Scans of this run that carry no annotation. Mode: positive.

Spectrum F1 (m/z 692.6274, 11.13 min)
strong (>30%): 369.3497
medium (5-30%): 692.6290 370.3558 371.3590
weak (<5%): 675.5928

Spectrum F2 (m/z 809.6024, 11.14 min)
strong (>30%): 749.5723
medium (5-30%): 369.3501 184.0727 750.5082 550.4950 750.5824 538.4863 535.4617 537.4893 321.2130

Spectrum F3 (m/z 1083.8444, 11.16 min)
strong (>30%): 1083.8455 195.0351
medium (5-30%): 1067.0157 1066.9823
weak (<5%): 1067.0502 116.9709 879.7926

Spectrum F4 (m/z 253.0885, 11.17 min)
strong (>30%): 195.0374 116.9686 59.0639
medium (5-30%): 253.0912 134.9788

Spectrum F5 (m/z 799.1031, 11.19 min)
strong (>30%): 411.0455 217.0175 605.0731
medium (5-30%): 799.1018
weak (<5%): 587.0591

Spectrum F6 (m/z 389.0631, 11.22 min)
strong (>30%): 195.0362
medium (5-30%): 116.9686 371.0536 389.0648
weak (<5%): 134.9798

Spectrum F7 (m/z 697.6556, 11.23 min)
strong (>30%): 398.3856 397.3839 59.0634 582.5393
medium (5-30%): 580.5228 697.6453 680.4946 369.3567 582.5583 243.2045

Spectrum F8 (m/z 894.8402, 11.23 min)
strong (>30%): 894.8405 593.5480
medium (5-30%): 607.5609 621.5782 649.6055 635.5992
weak (<5%): 551.5018 579.5259 509.4576 565.5132

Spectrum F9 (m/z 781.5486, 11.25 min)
strong (>30%): 781.5583
medium (5-30%): 746.6418 721.4839 598.5005 597.5079 576.5189 184.0708 722.5272 721.5040 509.4707

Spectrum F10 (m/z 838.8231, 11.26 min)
strong (>30%): 565.5522
medium (5-30%): 537.5193 551.5035 821.7853 579.5335

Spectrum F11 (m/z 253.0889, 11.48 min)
strong (>30%): 195.0367 116.9686 59.0633
medium (5-30%): 253.0886 134.9786

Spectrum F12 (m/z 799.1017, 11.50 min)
strong (>30%): 411.0466 217.0182 605.0710
medium (5-30%): 799.1006

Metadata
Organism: Homo sapiens
Study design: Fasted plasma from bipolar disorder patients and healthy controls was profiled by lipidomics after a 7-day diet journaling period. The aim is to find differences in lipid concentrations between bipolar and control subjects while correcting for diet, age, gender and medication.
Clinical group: bipolar disorder (type I)
Method: positive mode QTOF
Material: fasted plasma
Title: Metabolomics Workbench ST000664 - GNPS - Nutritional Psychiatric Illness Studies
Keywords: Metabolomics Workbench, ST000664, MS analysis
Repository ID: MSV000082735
